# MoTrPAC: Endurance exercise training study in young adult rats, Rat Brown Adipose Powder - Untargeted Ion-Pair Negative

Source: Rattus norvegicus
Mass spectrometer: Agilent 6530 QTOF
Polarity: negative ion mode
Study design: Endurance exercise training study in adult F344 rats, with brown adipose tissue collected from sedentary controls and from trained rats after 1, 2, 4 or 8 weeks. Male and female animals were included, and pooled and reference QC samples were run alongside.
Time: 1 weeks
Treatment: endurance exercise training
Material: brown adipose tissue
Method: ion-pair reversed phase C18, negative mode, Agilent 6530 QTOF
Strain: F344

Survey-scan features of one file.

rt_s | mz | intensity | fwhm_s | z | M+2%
867 | 1094.002 | 2.9e3 | 17 | - | -
867 | 332.177 | 2.7e3 | 6 | - | -
867 | 1064.000 | 2.6e3 | 21 | - | -
867 | 943.997 | 2.6e3 | 34 | - | -
867 | 648.311 | 2.3e3 | 5 | - | -
868 | 520.268 | 1.2e4 | 6 | 1 | -
868 | 891.964 | 9.3e3 | 11 | 1 | -
868 | 503.363 | 9.2e3 | 5 | - | -
868 | 787.219 | 6.0e3 | 7 | 1 | -
868 | 702.246 | 5.9e3 | 7 | 1 | -
868 | 617.271 | 5.8e3 | 6 | 1 | 23
868 | 1042.142 | 5.1e3 | 8 | - | -
868 | 542.253 | 4.9e3 | 5 | - | -
868 | 595.290 | 4.3e3 | 7 | - | -
868 | 957.168 | 4.0e3 | 7 | - | -
868 | 1127.115 | 3.9e3 | 8 | 1 | -
868 | 379.142 | 3.9e3 | 9 | - | -
868 | 755.423 | 3.2e3 | 4 | - | -
868 | 1046.006 | 3.2e3 | 30 | - | -
868 | 993.995 | 2.7e3 | 34 | - | -
868 | 251.192 | 2.7e3 | 5 | - | -
868 | 992.000 | 2.6e3 | 29 | - | -
868 | 1042.999 | 2.5e3 | 15 | - | -
868 | 967.992 | 2.5e3 | 23 | - | -
868 | 949.987 | 2.5e3 | 20 | - | -
868 | 963.992 | 2.5e3 | 29 | 1 | 103
868 | 365.220 | 2.4e3 | 4 | - | -
868 | 352.231 | 2.3e3 | 30 | - | -
868 | 712.199 | 2.2e3 | 5 | - | -
869 | 872.193 | 5.1e3 | 8 | 1 | -
869 | 584.282 | 2.7e3 | 5 | - | -
869 | 955.996 | 2.5e3 | 39 | - | -
870 | 472.323 | 5.2e3 | 5 | - | -
870 | 1061.988 | 3.9e3 | 10 | - | -
870 | 494.311 | 3.2e3 | 38 | - | -
870 | 1125.003 | 2.5e3 | 9 | - | -
870 | 1109.003 | 2.4e3 | 8 | - | -
871 | 794.925 | 3.7e3 | 5 | - | -
871 | 1167.007 | 2.3e3 | 15 | - | -
871 | 959.994 | 2.2e3 | 17 | - | -
872 | 1066.276 | 4.4e3 | 6 | 1 | -
872 | 1166.657 | 3.4e3 | 6 | - | -
872 | 570.308 | 2.7e3 | 20 | 1 | -
872 | 1088.989 | 2.2e3 | 12 | - | -
873 | 388.231 | 9.0e3 | 4 | - | -
873 | 586.280 | 6.1e3 | 4 | - | -
873 | 291.186 | 3.7e3 | 4 | - | -
873 | 1094.005 | 2.9e3 | 17 | - | -
873 | 1088.256 | 2.6e3 | 6 | - | -
873 | 915.996 | 2.2e3 | 31 | - | -
874 | 564.294 | 1.1e4 | 5 | - | -
874 | 498.324 | 3.5e3 | 6 | - | -
874 | 756.224 | 2.6e3 | 4 | - | -
874 | 501.301 | 2.2e3 | 4 | - | -
875 | 611.359 | 7.2e3 | 10 | 1 | -
875 | 581.313 | 5.2e3 | 6 | - | -
875 | 334.194 | 4.7e3 | 4 | - | -
875 | 974.256 | 4.7e3 | 10 | - | -
875 | 809.571 | 4.7e3 | 17 | - | -
875 | 283.230 | 4.3e3 | 5 | - | -
875 | 283.251 | 3.0e3 | 11 | - | -
875 | 1108.105 | 2.9e3 | 5 | - | -
876 | 529.314 | 1.0e4 | 5 | 1 | -
876 | 768.210 | 8.2e3 | 5 | 1 | -
876 | 389.293 | 6.0e3 | 37 | - | -
876 | 853.183 | 4.5e3 | 5 | - | -
876 | 494.278 | 4.1e3 | 20 | - | -
876 | 592.307 | 3.6e3 | 5 | - | -
876 | 1023.133 | 2.6e3 | 4 | - | -
876 | 358.192 | 2.3e3 | 6 | - | -
876 | 1092.001 | 2.3e3 | 15 | - | -
876 | 1017.991 | 2.2e3 | 9 | 1 | -
877 | 990.962 | 5.6e3 | 11 | - | -
877 | 995.405 | 2.7e3 | 4 | - | -
877 | 906.987 | 2.5e3 | 12 | - | -
877 | 498.278 | 2.2e3 | 8 | - | -
878 | 227.194 | 9.8e3 | 6 | - | -
878 | 745.443 | 9.1e3 | 6 | 1 | -
878 | 505.329 | 9.0e3 | 6 | - | -
878 | 279.154 | 8.5e3 | 6 | - | -
878 | 518.252 | 8.0e3 | 7 | 1 | -
878 | 489.348 | 4.7e3 | 17 | - | -
878 | 767.425 | 4.6e3 | 6 | 1 | -
878 | 844.926 | 4.5e3 | 4 | - | -
878 | 280.152 | 4.4e3 | 20 | - | -
878 | 688.203 | 4.0e3 | 5 | - | -
878 | 754.500 | 3.4e3 | 5 | - | -
878 | 565.316 | 3.0e3 | 7 | - | -
878 | 527.309 | 3.0e3 | 10 | - | -
878 | 433.280 | 2.9e3 | 5 | - | -
878 | 374.152 | 2.5e3 | 6 | - | -
879 | 821.007 | 9.0e3 | 9 | - | -
879 | 393.159 | 9.0e3 | 6 | - | -
879 | 808.568 | 8.2e3 | 21 | - | -
879 | 557.410 | 7.7e3 | 7 | - | -
879 | 323.158 | 3.6e3 | 9 | - | -
879 | 732.282 | 2.4e3 | 7 | - | -
879 | 817.257 | 2.2e3 | 6 | - | -
880 | 570.301 | 3.5e3 | 4 | - | -
880 | 554.439 | 3.0e3 | 5 | - | -
880 | 986.218 | 2.9e3 | 8 | - | -
881 | 730.291 | 1.0e4 | 5 | - | -
881 | 1000.287 | 9.4e3 | 6 | 1 | -
881 | 808.582 | 8.7e3 | 9 | - | -
881 | 482.119 | 7.2e3 | 6 | - | -
881 | 314.165 | 7.1e3 | 6 | - | -
881 | 298.151 | 5.8e3 | 9 | - | -
881 | 624.336 | 5.6e3 | 8 | - | -
881 | 567.094 | 4.9e3 | 6 | - | -
881 | 1020.313 | 4.4e3 | 6 | - | -
881 | 489.356 | 4.2e3 | 9 | 1 | -
881 | 652.071 | 3.2e3 | 6 | 1 | -
881 | 494.322 | 3.1e3 | 9 | - | -
881 | 554.287 | 2.8e3 | 18 | - | -
881 | 382.124 | 2.8e3 | 9 | - | -
881 | 578.360 | 2.5e3 | 10 | - | -
881 | 399.308 | 2.2e3 | 47 | - | -
881 | 199.166 | 1.1e4 | 5 | - | -
881 | 546.284 | 3.2e3 | 7 | - | -
881 | 143.987 | 2.5e3 | 14 | - | -
882 | 529.285 | 9.3e3 | 8 | - | -
882 | 603.300 | 4.5e3 | 8 | - | -
883 | 323.164 | 4.6e3 | 6 | - | -
883 | 555.284 | 4.6e3 | 6 | - | -
883 | 974.272 | 2.4e3 | 9 | - | -
883 | 1158.014 | 2.2e3 | 11 | - | -
884 | 643.277 | 9.5e3 | 4 | - | -
884 | 953.428 | 9.4e3 | 6 | 1 | -
884 | 701.278 | 9.0e3 | 8 | - | -
884 | 931.448 | 8.1e3 | 6 | 1 | -
884 | 520.259 | 7.5e3 | 7 | 1 | -
884 | 540.305 | 6.7e3 | 5 | 1 | 32
884 | 579.296 | 6.2e3 | 7 | - | -
884 | 1129.132 | 5.1e3 | 8 | - | -
884 | 401.891 | 4.7e3 | 9 | - | -
884 | 474.335 | 4.1e3 | 7 | - | -
884 | 494.288 | 3.9e3 | 9 | - | -
884 | 1123.382 | 3.6e3 | 6 | 1 | -
884 | 981.003 | 3.2e3 | 9 | - | -
885 | 959.181 | 1.0e4 | 8 | - | -
885 | 1044.156 | 8.0e3 | 8 | - | -
885 | 568.349 | 4.1e3 | 6 | 1 | -
887 | 850.220 | 5.9e3 | 4 | - | -
887 | 401.898 | 5.0e3 | 5 | - | -
887 | 434.237 | 4.0e3 | 5 | - | -
887 | 896.340 | 3.6e3 | 5 | - | -
887 | 741.807 | 3.6e3 | 4 | - | -
887 | 561.357 | 3.3e3 | 29 | - | -
887 | 714.241 | 2.7e3 | 4 | - | -
889 | 496.311 | 6.3e3 | 18 | 1 | -
889 | 557.427 | 5.9e3 | 5 | 1 | -
889 | 570.330 | 3.1e3 | 7 | - | -
889 | 920.026 | 3.1e3 | 12 | 1 | -
889 | 554.302 | 2.8e3 | 18 | - | -
889 | 829.296 | 2.5e3 | 7 | 1 | -
889 | 1005.007 | 2.3e3 | 12 | 1 | -
890 | 835.049 | 4.3e3 | 11 | - | -
890 | 535.239 | 4.3e3 | 8 | - | -
890 | 496.142 | 3.9e3 | 11 | - | -
890 | 685.275 | 2.6e3 | 4 | - | -
890 | 495.212 | 2.2e3 | 4 | - | -
891 | 826.470 | 1.1e4 | 5 | 1 | 19
891 | 653.300 | 1.0e4 | 9 | 1 | -
891 | 552.331 | 1.0e4 | 8 | 1 | -
891 | 670.233 | 9.8e3 | 5 | 1 | -
891 | 295.228 | 6.2e3 | 4 | - | -
891 | 755.211 | 6.1e3 | 5 | 1 | -
891 | 556.308 | 5.9e3 | 7 | 1 | -
891 | 471.215 | 5.4e3 | 5 | - | -
891 | 869.521 | 4.8e3 | 5 | - | -
891 | 848.453 | 4.7e3 | 5 | 1 | -
891 | 592.304 | 4.6e3 | 6 | 1 | -
891 | 840.189 | 4.1e3 | 11 | - | -
891 | 953.494 | 4.1e3 | 5 | - | -
891 | 225.185 | 3.8e3 | 7 | - | -
891 | 860.255 | 3.8e3 | 5 | 1 | -
891 | 669.297 | 3.0e3 | 7 | - | -
891 | 652.379 | 2.7e3 | 9 | - | -
891 | 998.289 | 2.6e3 | 7 | 1 | -
891 | 818.502 | 2.6e3 | 6 | 1 | -
891 | 933.433 | 2.5e3 | 5 | 1 | -
891 | 415.352 | 2.2e3 | 9 | - | -
891 | 646.310 | 2.2e3 | 6 | - | -
891 | 1018.408 | 2.2e3 | 9 | - | -
892 | 976.306 | 1.1e4 | 7 | 1 | 20
892 | 592.251 | 7.7e3 | 5 | 1 | -
892 | 407.188 | 6.4e3 | 12 | 1 | -
892 | 1019.611 | 5.2e3 | 5 | - | -
892 | 557.384 | 4.5e3 | 4 | - | -
892 | 461.289 | 3.3e3 | 6 | - | -
892 | 833.466 | 2.9e3 | 4 | - | -
892 | 674.361 | 2.9e3 | 9 | 1 | -
892 | 1124.655 | 2.9e3 | 4 | - | -
892 | 677.231 | 2.5e3 | 8 | - | -
893 | 580.117 | 1.2e4 | 11 | - | -
893 | 751.276 | 1.1e4 | 5 | - | -
893 | 836.254 | 9.8e3 | 5 | - | -
893 | 929.495 | 7.1e3 | 5 | 1 | -
893 | 802.470 | 5.2e3 | 5 | 1 | -
893 | 1100.653 | 4.6e3 | 4 | - | -
893 | 995.610 | 4.0e3 | 4 | - | -
893 | 731.211 | 3.4e3 | 4 | - | -
893 | 758.333 | 3.1e3 | 8 | 1 | -
893 | 824.451 | 2.5e3 | 4 | - | -
894 | 568.309 | 8.8e3 | 4 | 1 | -
894 | 665.095 | 8.1e3 | 11 | 1 | 13
894 | 594.341 | 7.1e3 | 5 | 1 | -
894 | 566.330 | 5.1e3 | 5 | - | -
894 | 1014.473 | 3.8e3 | 5 | - | -
894 | 1091.185 | 2.5e3 | 4 | - | -
895 | 303.233 | 8.4e3 | 5 | 1 | -
895 | 651.375 | 7.7e3 | 9 | - | -
895 | 750.073 | 6.2e3 | 11 | - | -
895 | 573.320 | 5.9e3 | 4 | 1 | -
895 | 673.358 | 5.0e3 | 9 | - | -
895 | 835.510 | 4.6e3 | 6 | 1 | -
895 | 843.312 | 3.8e3 | 9 | - | -
895 | 367.216 | 3.7e3 | 4 | - | -
895 | 506.348 | 3.7e3 | 5 | - | -
895 | 779.211 | 3.1e3 | 11 | - | -
895 | 360.222 | 2.9e3 | 4 | - | -
895 | 928.290 | 2.6e3 | 8 | - | -
895 | 509.322 | 2.6e3 | 4 | - | -
895 | 764.257 | 2.2e3 | 4 | - | -
896 | 609.256 | 1.2e4 | 5 | 1 | -
896 | 594.302 | 8.1e3 | 5 | - | -
896 | 714.298 | 6.2e3 | 5 | 1 | -
896 | 1026.321 | 5.9e3 | 6 | 1 | -
896 | 850.469 | 5.3e3 | 5 | - | -
896 | 552.274 | 5.0e3 | 4 | - | -
896 | 694.234 | 4.3e3 | 5 | 1 | -
896 | 892.516 | 4.1e3 | 7 | - | -
896 | 833.496 | 4.0e3 | 4 | 1 | -
896 | 706.283 | 3.8e3 | 5 | 1 | -
896 | 436.252 | 3.4e3 | 5 | - | -
896 | 581.120 | 3.2e3 | 11 | 1 | -
896 | 435.210 | 3.0e3 | 5 | - | -
896 | 884.253 | 2.9e3 | 4 | - | -
896 | 825.234 | 2.6e3 | 5 | - | -
896 | 639.409 | 2.4e3 | 9 | 1 | -
896 | 799.275 | 2.2e3 | 5 | - | -
896 | 994.354 | 2.2e3 | 5 | - | -
897 | 811.514 | 1.0e4 | 5 | 1 | -
897 | 482.349 | 9.5e3 | 6 | 1 | -
897 | 485.324 | 6.5e3 | 5 | - | -
897 | 1002.322 | 6.1e3 | 7 | 1 | 28
897 | 740.255 | 4.9e3 | 5 | - | -
897 | 205.083 | 4.6e3 | 6 | - | -
897 | 1067.619 | 4.0e3 | 5 | - | -
897 | 567.328 | 3.6e3 | 5 | - | -
897 | 1010.608 | 3.2e3 | 4 | 1 | -
897 | 422.328 | 3.0e3 | 6 | - | -
897 | 1025.562 | 2.3e3 | 4 | - | -
898 | 526.294 | 1.2e4 | 4 | - | -
898 | 868.518 | 1.1e4 | 5 | 1 | 20
898 | 670.234 | 9.5e3 | 5 | - | -
898 | 483.273 | 8.9e3 | 5 | - | -
898 | 986.608 | 6.9e3 | 4 | 1 | -
898 | 860.253 | 6.6e3 | 5 | 1 | -
898 | 755.211 | 6.6e3 | 6 | - | -
898 | 687.324 | 6.2e3 | 6 | - | -
898 | 1001.564 | 5.1e3 | 4 | - | -
898 | 1128.590 | 4.4e3 | 4 | 1 | -
898 | 945.231 | 4.1e3 | 5 | - | -
898 | 1092.654 | 3.9e3 | 4 | - | -
898 | 682.282 | 3.5e3 | 4 | - | -
898 | 161.093 | 3.2e3 | 7 | - | -
898 | 1113.632 | 2.8e3 | 4 | - | -
898 | 383.292 | 2.7e3 | 4 | - | -
899 | 1114.624 | 1.2e4 | 4 | 1 | -
899 | 775.276 | 9.4e3 | 5 | 1 | -
899 | 1148.653 | 7.8e3 | 4 | 1 | -
899 | 528.273 | 6.6e3 | 10 | 1 | -
899 | 684.350 | 5.8e3 | 5 | 1 | -
899 | 446.288 | 3.8e3 | 4 | - | -
899 | 911.202 | 3.2e3 | 7 | - | -
899 | 1057.621 | 3.1e3 | 4 | - | -
899 | 897.480 | 2.4e3 | 5 | - | -
899 | 1030.211 | 2.3e3 | 5 | - | -
900 | 1019.611 | 1.1e4 | 5 | 1 | 23
900 | 741.245 | 1.1e4 | 6 | 1 | -
900 | 653.292 | 9.5e3 | 6 | 1 | -
900 | 655.422 | 8.3e3 | 6 | 1 | -
900 | 620.358 | 6.4e3 | 5 | - | -
900 | 543.306 | 6.3e3 | 5 | - | -
900 | 826.223 | 6.2e3 | 6 | 1 | -
900 | 540.332 | 5.0e3 | 6 | - | -
900 | 1143.586 | 3.8e3 | 4 | - | -
900 | 1104.592 | 3.3e3 | 6 | - | -
900 | 1074.319 | 2.9e3 | 10 | 1 | -
900 | 648.324 | 2.2e3 | 4 | - | -
901 | 1124.654 | 1.0e4 | 5 | 1 | 23
901 | 1175.600 | 5.4e3 | 4 | 1 | -
901 | 546.285 | 3.9e3 | 8 | 1 | -
901 | 386.237 | 3.8e3 | 5 | - | -
901 | 1165.569 | 3.4e3 | 6 | 1 | -
901 | 1092.633 | 3.3e3 | 3 | - | -
901 | 731.212 | 3.2e3 | 6 | - | -
901 | 970.353 | 3.0e3 | 5 | 1 | -
901 | 533.290 | 2.3e3 | 7 | - | -
902 | 1185.631 | 1.2e4 | 5 | 1 | 23
902 | 660.349 | 1.0e4 | 6 | 1 | -
902 | 558.287 | 6.6e3 | 4 | - | -
902 | 1097.678 | 5.8e3 | 4 | 1 | -
902 | 646.233 | 5.7e3 | 6 | 1 | -
902 | 504.309 | 5.6e3 | 6 | - | -
902 | 1080.590 | 4.7e3 | 5 | 1 | 33
902 | 564.335 | 3.3e3 | 8 | - | -
902 | 830.502 | 3.2e3 | 6 | 1 | -
903 | 921.231 | 8.9e3 | 6 | 1 | 10
903 | 271.228 | 8.0e3 | 5 | - | -
903 | 858.532 | 6.1e3 | 5 | 1 | -
903 | 1006.210 | 5.8e3 | 7 | 1 | -
903 | 349.205 | 4.5e3 | 5 | - | -
903 | 1091.186 | 3.7e3 | 6 | 1 | -
903 | 943.507 | 2.6e3 | 5 | - | -
903 | 356.205 | 2.3e3 | 6 | - | -
904 | 496.267 | 1.1e4 | 5 | - | -
904 | 447.216 | 6.9e3 | 5 | - | -
904 | 1116.636 | 5.8e3 | 5 | 1 | 36
904 | 251.202 | 5.2e3 | 5 | - | -
904 | 594.269 | 4.3e3 | 4 | - | -
904 | 671.353 | 3.4e3 | 6 | 1 | -
904 | 1176.163 | 2.3e3 | 11 | - | -
905 | 1050.319 | 1.1e4 | 7 | 1 | -
905 | 496.232 | 8.4e3 | 6 | - | -
905 | 424.178 | 8.3e3 | 12 | 1 | -
905 | 679.307 | 6.8e3 | 6 | 1 | -
905 | 1072.301 | 2.6e3 | 8 | 1 | -
906 | 852.237 | 9.3e3 | 5 | 1 | -
906 | 937.215 | 5.6e3 | 4 | - | -
906 | 472.304 | 4.8e3 | 4 | - | -
906 | 567.290 | 4.6e3 | 4 | - | -
906 | 568.253 | 4.5e3 | 5 | - | -
906 | 611.272 | 4.0e3 | 5 | - | -
906 | 1022.193 | 4.0e3 | 5 | 1 | -
906 | 464.278 | 3.8e3 | 5 | - | -
906 | 1107.171 | 2.7e3 | 5 | - | -
906 | 409.307 | 2.5e3 | 5 | - | -
906 | 696.251 | 2.4e3 | 4 | - | -
907 | 631.336 | 1.1e4 | 6 | 1 | 10
907 | 647.321 | 7.6e3 | 5 | 1 | -
907 | 307.195 | 7.2e3 | 5 | - | -
907 | 628.362 | 5.4e3 | 6 | 1 | -
907 | 405.262 | 3.3e3 | 4 | - | -
907 | 569.322 | 2.9e3 | 10 | - | -
907 | 380.228 | 2.3e3 | 4 | - | -
907 | 568.313 | 2.2e3 | 6 | - | -
908 | 897.231 | 7.7e3 | 7 | 1 | -
908 | 1052.653 | 6.7e3 | 4 | - | -
908 | 573.423 | 6.3e3 | 5 | - | -
908 | 470.261 | 5.8e3 | 32 | 1 | -
908 | 639.327 | 4.9e3 | 4 | 1 | -
908 | 834.533 | 4.1e3 | 6 | 1 | -
908 | 765.470 | 3.8e3 | 5 | 1 | -
908 | 680.363 | 3.7e3 | 6 | - | -
908 | 1137.629 | 3.6e3 | 5 | - | -
908 | 1076.651 | 3.5e3 | 5 | 1 | -
908 | 1067.187 | 3.4e3 | 6 | 1 | -
908 | 367.232 | 3.0e3 | 15 | - | -
908 | 457.402 | 2.5e3 | 6 | - | -
909 | 982.209 | 5.9e3 | 6 | 1 | -
909 | 544.291 | 4.5e3 | 4 | - | -
909 | 1152.164 | 3.7e3 | 6 | - | -
909 | 799.199 | 2.6e3 | 4 | - | -
909 | 126.988 | 2.3e3 | 33 | - | -
910 | 473.231 | 9.4e3 | 5 | 1 | -
910 | 381.232 | 8.6e3 | 5 | 1 | -
910 | 607.261 | 8.3e3 | 5 | - | -
910 | 297.243 | 6.4e3 | 6 | - | -
910 | 486.876 | 6.0e3 | 12 | - | -
910 | 629.244 | 5.2e3 | 5 | 1 | -
910 | 656.831 | 4.7e3 | 11 | - | -
910 | 593.367 | 4.1e3 | 8 | 1 | -
910 | 367.231 | 3.9e3 | 12 | 1 | -
910 | 656.366 | 3.8e3 | 5 | - | -
910 | 574.333 | 3.7e3 | 5 | - | -
910 | 592.325 | 3.5e3 | 7 | - | -
910 | 714.222 | 3.1e3 | 5 | - | -
910 | 558.207 | 3.0e3 | 4 | - | -
910 | 911.764 | 2.9e3 | 9 | - | -
910 | 643.185 | 2.2e3 | 4 | - | -
911 | 594.267 | 1.1e4 | 5 | 1 | -
911 | 572.302 | 8.4e3 | 5 | - | -
911 | 571.854 | 6.0e3 | 12 | - | -
911 | 679.249 | 4.7e3 | 5 | 1 | -
911 | 741.809 | 3.9e3 | 10 | - | -
911 | 764.225 | 3.6e3 | 4 | - | -
911 | 594.133 | 3.6e3 | 11 | - | -
911 | 826.786 | 3.2e3 | 9 | - | -
911 | 316.921 | 3.1e3 | 12 | - | -
911 | 679.110 | 3.1e3 | 11 | 1 | -
911 | 849.200 | 2.2e3 | 4 | - | -
912 | 438.268 | 1.2e4 | 4 | 1 | -
912 | 502.295 | 6.3e3 | 6 | 1 | -
912 | 401.899 | 5.1e3 | 13 | - | -
912 | 593.306 | 3.7e3 | 4 | - | -
912 | 801.530 | 2.8e3 | 4 | - | -
913 | 801.235 | 9.5e3 | 6 | 1 | -
913 | 461.323 | 8.9e3 | 5 | 1 | 11
